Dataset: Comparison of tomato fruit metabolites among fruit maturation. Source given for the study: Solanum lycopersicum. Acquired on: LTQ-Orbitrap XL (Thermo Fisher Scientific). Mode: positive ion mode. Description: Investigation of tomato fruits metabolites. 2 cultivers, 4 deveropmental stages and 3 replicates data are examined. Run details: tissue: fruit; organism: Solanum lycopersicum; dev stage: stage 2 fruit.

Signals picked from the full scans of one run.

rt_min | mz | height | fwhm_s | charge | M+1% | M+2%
2.57 | 198.406 | 5.0e4 | 14 | - | - | -
2.57 | 578.177 | 4.9e4 | 15 | - | - | -
2.57 | 166.335 | 4.9e4 | 8 | - | - | -
2.57 | 369.322 | 4.8e4 | 17 | - | - | -
2.57 | 658.133 | 4.3e4 | 16 | - | - | -
2.57 | 685.281 | 4.2e4 | 11 | - | - | -
2.57 | 450.162 | 4.0e4 | 14 | - | - | -
2.57 | 457.038 | 3.6e4 | 13 | - | - | -
2.57 | 153.041 | 3.5e4 | 19 | - | - | -
2.57 | 793.621 | 3.3e4 | 37 | - | - | -
2.57 | 578.000 | 3.3e4 | 17 | - | - | -
2.60 | 166.073 | 1.7e5 | 8 | - | - | -
2.60 | 166.099 | 1.5e5 | 13 | - | - | -
2.60 | 166.069 | 1.1e5 | 11 | - | - | -
2.60 | 166.104 | 1.1e5 | 16 | - | - | -
2.60 | 166.068 | 9.9e4 | 7 | - | - | -
2.60 | 578.411 | 6.6e4 | 11 | - | - | -
2.60 | 190.066 | 6.1e4 | 35 | - | - | -
2.60 | 166.054 | 5.7e4 | 11 | - | - | -
2.60 | 369.112 | 4.4e4 | 14 | - | - | -
2.60 | 166.031 | 4.3e4 | 11 | - | - | -
2.60 | 578.423 | 4.1e4 | 23 | - | - | -
2.60 | 328.139 | 3.3e4 | 22 | - | - | -
2.60 | 166.034 | 3.2e4 | 8 | - | - | -
2.60 | 199.108 | 3.2e4 | 25 | - | - | -
2.62 | 382.186 | 2.5e5 | 13 | 1 | 14 | -
2.62 | 166.097 | 1.5e5 | 18 | - | - | -
2.62 | 166.066 | 1.0e5 | 8 | - | - | -
2.62 | 166.107 | 8.6e4 | 16 | - | - | -
2.62 | 209.092 | 7.5e4 | 17 | - | - | -
2.62 | 166.117 | 6.4e4 | 12 | - | - | -
2.62 | 190.054 | 6.3e4 | 30 | - | - | -
2.62 | 578.582 | 6.0e4 | 9 | - | - | -
2.62 | 578.484 | 5.5e4 | 16 | - | - | -
2.62 | 285.083 | 5.4e4 | 14 | - | - | -
2.62 | 578.503 | 4.8e4 | 8 | - | - | -
2.62 | 190.032 | 4.5e4 | 26 | - | - | -
2.62 | 578.530 | 4.5e4 | 13 | - | - | -
2.62 | 138.091 | 4.4e4 | 25 | - | - | -
2.62 | 198.403 | 4.1e4 | 16 | - | - | -
2.62 | 578.449 | 4.1e4 | 12 | - | - | -
2.62 | 166.133 | 3.6e4 | 12 | - | - | -
2.62 | 282.055 | 3.6e4 | 22 | - | - | -
2.62 | 190.096 | 3.5e4 | 26 | - | - | -
2.64 | 166.075 | 1.9e5 | 18 | - | - | -
2.64 | 166.077 | 1.7e5 | 18 | - | - | -
2.64 | 578.296 | 5.5e4 | 12 | - | - | -
2.64 | 578.319 | 4.9e4 | 21 | - | - | -
2.66 | 578.350 | 5.3e4 | 13 | - | - | -
2.66 | 578.278 | 5.0e4 | 12 | - | - | -
2.66 | 198.400 | 3.4e4 | 26 | - | - | -
2.68 | 121.065 | 3.6e4 | 13 | - | - | -
2.70 | 199.191 | 9.4e4 | 12 | - | - | -
2.70 | 192.066 | 4.2e4 | 19 | - | - | -
2.75 | 234.134 | 1.2e5 | 18 | - | - | -
2.75 | 422.166 | 4.3e4 | 16 | - | - | -
2.75 | 271.075 | 4.1e4 | 26 | - | - | -
2.75 | 192.102 | 3.7e4 | 15 | - | - | -
2.75 | 578.782 | 3.6e4 | 7 | - | - | -
2.77 | 146.053 | 3.8e4 | 44 | - | - | -
2.79 | 199.195 | 6.6e4 | 9 | - | - | -
2.79 | 181.086 | 4.8e4 | 15 | - | - | -
2.79 | 578.471 | 4.4e4 | 26 | - | - | -
2.79 | 185.117 | 4.0e4 | 88 | - | - | -
2.79 | 325.113 | 3.9e4 | 31 | - | - | -
2.82 | 262.165 | 1.7e5 | 13 | 1 | 13 | -
2.84 | 342.141 | 1.1e5 | 18 | 1 | 17 | -
2.87 | 578.594 | 3.8e4 | 10 | - | - | -
2.90 | 327.097 | 5.6e4 | 13 | - | - | -
2.92 | 210.061 | 8.4e4 | 54 | - | - | -
2.92 | 139.075 | 4.8e4 | 108 | - | - | -
2.92 | 131.070 | 4.1e4 | 32 | - | - | -
2.92 | 115.039 | 3.9e4 | 36 | - | - | -
2.92 | 151.039 | 3.2e4 | 22 | - | - | -
2.95 | 113.060 | 9.9e4 | 25 | - | - | -
2.95 | 193.034 | 6.8e4 | 49 | - | - | -
2.95 | 265.023 | 5.7e4 | 100 | - | - | -
2.95 | 644.240 | 5.4e4 | 21 | 1 | 32 | -
2.95 | 109.065 | 4.5e4 | 159 | - | - | -
3.01 | 310.150 | 8.0e4 | 18 | 1 | 15 | -
3.04 | 327.089 | 5.2e4 | 23 | - | - | -
3.04 | 578.350 | 3.3e4 | 23 | - | - | -
3.06 | 279.159 | 4.3e4 | 105 | - | - | -
3.06 | 578.399 | 3.2e4 | 17 | - | - | -
3.12 | 106.992 | 3.5e4 | 127 | - | - | -
3.15 | 121.122 | 2.4e5 | 174 | - | - | -
3.15 | 380.149 | 1.1e5 | 22 | 1 | 20 | -
3.15 | 138.055 | 7.1e4 | 35 | - | - | -
3.15 | 578.664 | 4.1e4 | 10 | - | - | -
3.17 | 221.092 | 4.1e4 | 17 | - | - | -
3.23 | 123.080 | 1.2e5 | 306 | 1 | 9 | -
3.23 | 229.143 | 4.2e4 | 115 | - | - | -
3.23 | 100.112 | 3.6e4 | 17 | - | - | -
3.26 | 199.192 | 6.9e4 | 19 | - | - | -
3.26 | 146.118 | 4.8e4 | 16 | - | - | -
3.26 | 578.502 | 4.0e4 | 19 | - | - | -
3.26 | 578.438 | 3.2e4 | 28 | - | - | -
3.26 | 237.087 | 3.1e4 | 31 | - | - | -
3.29 | 327.073 | 5.6e4 | 7 | - | - | -
3.29 | 254.102 | 3.3e4 | 119 | - | - | -
